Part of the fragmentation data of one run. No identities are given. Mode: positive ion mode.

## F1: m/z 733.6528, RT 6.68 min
15-100%: 184.0725, 185.0755, 186.0769. 0-15%: 86.0970, 124.9994, 592.5298, 715.5981, 731.2697.

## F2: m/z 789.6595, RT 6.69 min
15-100%: 604.5344, 731.6018. 0-15%: 184.0727, 603.5306, 605.5502, 730.4819, 754.5903.

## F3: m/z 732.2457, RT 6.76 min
15-100%: 184.0722. 0-15%: 125.0004, 185.0753, 551.5671, 589.5242, 590.5103, 591.5264, 713.6001, 714.5930, 729.2703.

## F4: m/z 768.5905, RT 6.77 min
15-100%: 184.0730, 627.5323, 768.5823. 0-15%: 504.3431, 760.5801.

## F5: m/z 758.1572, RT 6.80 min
15-100%: 184.0726. 0-15%: 86.0979, 124.9999, 185.0747, 480.3170, 726.5478, 739.6099, 739.6332, 740.6003.

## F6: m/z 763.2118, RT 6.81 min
15-100%: 184.0733, 185.0763, 186.0776. 0-15%: 86.0977, 125.0000, 760.1556, 761.1597.

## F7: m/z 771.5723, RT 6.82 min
15-100%: 184.0734, 573.5406, 591.5524, 753.6036, 760.5826. 0-15%: 262.2516, 599.5009, 630.5418, 723.4891, 761.5873.

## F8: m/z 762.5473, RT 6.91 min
15-100%: 184.0728, 185.0757, 186.0773. 0-15%: 86.0973, 124.9997, 378.2747, 385.2730, 621.5222, 760.1541.

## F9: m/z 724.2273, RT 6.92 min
15-100%: 361.2733, 364.2548, 386.2469, 484.2751, 582.5403, 583.4958. 0-15%: 266.2849, 339.2830, 339.3012, 581.5394.

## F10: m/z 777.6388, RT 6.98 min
15-100%: 184.0727, 361.2725, 362.2779, 387.2874, 388.2921, 390.2774, 391.2811, 414.3083, 416.2922, 636.5422.

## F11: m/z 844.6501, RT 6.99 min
15-100%: 659.5952, 786.5994. 0-15%: 184.0732, 352.2814, 703.5599, 761.5880.

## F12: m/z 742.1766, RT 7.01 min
15-100%: 544.5357, 562.5496, 601.5157, 601.5326, 627.5292, 627.5582, 724.5989, 724.6196, 725.5096. 0-15%: 421.2672.

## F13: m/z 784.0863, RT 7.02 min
15-100%: 184.0726, 765.6519. 0-15%: 185.0778, 264.2692, 600.5230, 603.5662, 604.5913, 628.5423, 766.5986, 766.6187.

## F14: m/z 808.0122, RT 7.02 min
15-100%: 184.0737, 627.5870, 645.5984, 749.5851, 789.6437. 0-15%: 262.2514, 263.2530, 609.5770, 625.5305, 749.5096.

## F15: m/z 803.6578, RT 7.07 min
15-100%: 184.0734, 388.2629, 389.2650, 390.2776, 391.2821, 413.3042, 414.3080, 415.3208, 416.3243, 662.5564.

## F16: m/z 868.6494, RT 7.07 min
15-100%: 683.5930, 810.5973. 0-15%: 184.0729.

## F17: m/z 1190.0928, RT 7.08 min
15-100%: 1121.3610, 1184.3860. 0-15%: 289.1497, 1088.3370, 1121.0251, 1140.3739, 1178.3750, 1178.7062, 1184.0508, 1184.7189.

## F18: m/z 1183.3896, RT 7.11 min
15-100%: 1120.3556, 1183.3783. 0-15%: 937.1097, 993.6483, 1050.1879, 1087.3362, 1120.6892, 1123.7208, 1173.2627, 1177.7068.

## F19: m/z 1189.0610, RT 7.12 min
15-100%: 1120.3584, 1183.3821, 1183.7194. 0-15%: 937.1050, 1087.3352, 1120.6890, 1173.2621, 1177.7039, 1184.0476, 1189.0565.

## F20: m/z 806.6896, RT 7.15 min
15-100%: 626.5854, 788.6382. 0-15%: 184.0720, 262.2527, 264.2679, 596.5733, 608.5740, 610.5923, 644.5960, 665.5511.

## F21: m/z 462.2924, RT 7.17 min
15-100%: 462.2963. 0-15%: 147.0661, 247.2421, 265.2531, 308.3063, 341.0150, 419.2693, 429.0870, 445.1261.

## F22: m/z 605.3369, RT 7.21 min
15-100%: 223.0522, 271.2064, 279.1139, 335.1771, 549.2544. 0-15%: 215.1421, 241.0628, 297.1259, 343.0877, 493.1884.

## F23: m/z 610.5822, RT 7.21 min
15-100%: 264.2683, 574.5560, 592.5655, 610.5773. 0-15%: 59.0639, 252.2690, 282.2751, 328.3259, 562.5517, 575.4962.

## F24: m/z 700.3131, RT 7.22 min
15-100%: 311.2495, 311.2576, 339.3084, 364.2697, 390.2830. 0-15%: 313.2793, 388.2655.

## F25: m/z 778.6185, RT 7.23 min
15-100%: 385.2740, 386.2774, 387.2803, 389.3051, 390.2775, 392.2930, 393.2957, 637.5513. 0-15%: 394.2982, 512.3113.

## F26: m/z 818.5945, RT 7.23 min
15-100%: 633.5776, 760.5806, 818.6024. 0-15%: 125.0001, 184.0735, 352.2833, 638.6024, 677.5472, 755.6317, 760.6697.

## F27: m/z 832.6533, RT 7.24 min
15-100%: 774.5933, 832.6572. 0-15%: 184.0720, 264.2690, 633.6182, 634.5970, 647.5997, 652.6097, 670.6097, 814.6546.

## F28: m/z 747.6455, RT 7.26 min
15-100%: 184.0728, 185.0757. 0-15%: 86.0974, 124.9997, 509.3778, 745.2225.

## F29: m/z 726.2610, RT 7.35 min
15-100%: 265.2431, 337.2659, 337.2826, 339.2912, 339.3128, 388.2617, 390.2770, 585.5129. 0-15%: 388.2418.

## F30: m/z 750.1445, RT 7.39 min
15-100%: 184.0761, 606.5504, 607.5584, 608.5403, 608.5588, 609.5206, 707.5048. 0-15%: 124.9981, 185.0719, 609.5518.

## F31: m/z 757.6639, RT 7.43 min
15-100%: 264.2678, 577.5728, 739.6241. 0-15%: 265.2716, 547.5609, 558.5589, 559.5599, 561.5784, 576.5685, 595.5812.

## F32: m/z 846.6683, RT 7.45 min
15-100%: 788.6117, 846.6606. 0-15%: 184.0724, 661.6022.

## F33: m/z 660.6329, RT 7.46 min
15-100%: 660.6381. 0-15%: 308.2955, 313.2780, 314.2756, 315.2804, 337.2786, 353.3524, 363.2880, 625.5209, 643.5189.

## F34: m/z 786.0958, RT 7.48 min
15-100%: 184.0730, 768.6327. 0-15%: 124.9996, 185.0745, 264.2670, 588.5688, 605.6058, 606.5815, 623.6116, 767.6455.

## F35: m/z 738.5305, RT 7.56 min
15-100%: 738.5323. 0-15%: 164.0066, 264.2708, 441.2397, 558.5552, 558.5704, 597.5087, 623.4955, 695.4933, 736.2953.

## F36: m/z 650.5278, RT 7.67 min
15-100%: 379.2807, 632.6138, 650.5342. 0-15%: 262.2534, 353.2664, 377.2803, 381.3021, 545.4633, 573.4875, 614.5966.

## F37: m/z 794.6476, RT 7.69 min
15-100%: 794.6453. 0-15%: 184.0719, 262.2505, 614.5894, 616.5925, 632.6006, 639.5359, 653.5464, 735.5247, 736.5781.

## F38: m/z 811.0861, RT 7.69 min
15-100%: 630.6166, 648.6286. 0-15%: 184.0729, 266.2823, 284.2954, 302.3058, 612.6053, 631.6184, 649.6312, 792.6685.

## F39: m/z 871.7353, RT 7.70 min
15-100%: 686.6167, 813.6824, 871.7283. 0-15%: 184.0730, 651.6314, 685.6016, 788.5853, 788.6146.

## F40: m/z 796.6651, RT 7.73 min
15-100%: 616.5978, 778.6519, 796.6578. 0-15%: 250.2536, 262.2515, 264.2676, 586.5875, 598.5881, 634.6115, 655.5610.

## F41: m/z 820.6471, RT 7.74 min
15-100%: 184.0734, 605.5967, 635.5892, 762.5942, 785.6578, 803.6656. 0-15%: 621.5977, 622.6028, 623.6091, 641.6269.

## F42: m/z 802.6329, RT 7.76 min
15-100%: 184.0730, 622.6036, 784.6558, 802.6409. 0-15%: 264.2680, 265.2713, 603.5884, 604.5930, 620.5962, 621.5981.

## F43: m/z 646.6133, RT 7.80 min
15-100%: 264.2683, 628.6006, 646.6074. 0-15%: 252.2698, 262.2567, 282.2742, 282.2873, 382.3698, 616.6055, 644.5380.

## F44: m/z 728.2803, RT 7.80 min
15-100%: 339.2923, 390.2744, 462.2977, 587.5420. 0-15%: 287.2642, 337.2871, 587.5648.

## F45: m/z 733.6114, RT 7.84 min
15-100%: 339.2890, 340.2928, 341.2957, 342.2986, 392.2918, 393.2955, 394.2975, 395.3013, 592.5700. 0-15%: 591.5635.

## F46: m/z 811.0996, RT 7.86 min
15-100%: 264.2682, 612.6061, 630.6162, 792.6687, 793.6724. 0-15%: 252.2673, 282.2780, 614.6204, 631.6198, 648.6263.

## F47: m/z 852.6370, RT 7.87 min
15-100%: 654.6178, 672.6264, 834.6794. 0-15%: 184.0729, 264.2682, 642.6183, 656.6364, 690.6363, 711.6195, 793.5695.

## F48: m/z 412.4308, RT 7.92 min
15-100%: 324.3247, 395.4014, 412.4278. 0-15%: 72.0807, 84.0926, 85.1038, 338.3374, 341.3587, 355.3788.

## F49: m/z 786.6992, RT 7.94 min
15-100%: 606.6082, 768.6599. 0-15%: 184.0729, 264.2683, 265.2715, 266.2756, 588.5979, 604.6006, 605.6038, 624.6228.

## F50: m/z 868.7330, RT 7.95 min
15-100%: 792.6684, 868.7303. 0-15%: 59.0630, 184.0733, 264.2676, 612.6059, 630.6160, 648.6257, 810.6813, 865.9502.

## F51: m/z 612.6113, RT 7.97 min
15-100%: 313.2735, 339.2888, 577.5175. 0-15%: 264.2690, 265.2506, 595.5262.

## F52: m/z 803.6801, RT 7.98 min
15-100%: 623.6135, 641.6260, 803.6790. 0-15%: 184.0728, 185.0756, 605.6026, 622.6104, 640.6243, 662.6080, 785.6725.

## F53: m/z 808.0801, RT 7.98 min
15-100%: 184.0734, 262.2547, 387.2911, 390.2792, 392.3040, 628.6102, 646.6226, 667.6020, 749.6404, 790.6612.

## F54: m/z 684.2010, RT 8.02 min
15-100%: 429.0869, 684.1997. 0-15%: 207.0336, 221.0841, 267.0046, 281.0550, 341.0169, 355.0682, 400.9814, 489.0428.

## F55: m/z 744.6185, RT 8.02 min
15-100%: 339.2875, 353.3029, 406.3073, 603.5631. 0-15%: 184.0710, 308.3305, 321.3123, 367.3182, 392.2933, 462.2917.

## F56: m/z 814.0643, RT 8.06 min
15-100%: 184.0734, 633.6361, 650.6442, 651.6467. 0-15%: 284.2955, 285.2976, 615.6248, 632.6323, 652.6492, 795.6805.

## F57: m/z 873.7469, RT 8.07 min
15-100%: 184.0727, 688.6282, 815.6988. 0-15%: 624.6273, 687.6264, 816.6541, 856.7291.

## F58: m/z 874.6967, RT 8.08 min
15-100%: 689.6429, 816.6479. 0-15%: 184.0736.

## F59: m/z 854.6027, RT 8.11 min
15-100%: 184.0740, 656.6345, 674.6408, 692.6543, 795.5201, 795.5610, 836.6968. 0-15%: 397.3600, 657.5825, 713.6390.

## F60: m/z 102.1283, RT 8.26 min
15-100%: 60.0471, 102.1291. 0-15%: 57.0707, 58.0681, 60.0836, 61.0686, 74.0973, 84.0844.

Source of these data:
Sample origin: Mus musculus
Treatment: high-fat diet plus streptozotocin
Material: sciatic nerve
Time: 16 weeks of age
Strain: C57BL/6
Data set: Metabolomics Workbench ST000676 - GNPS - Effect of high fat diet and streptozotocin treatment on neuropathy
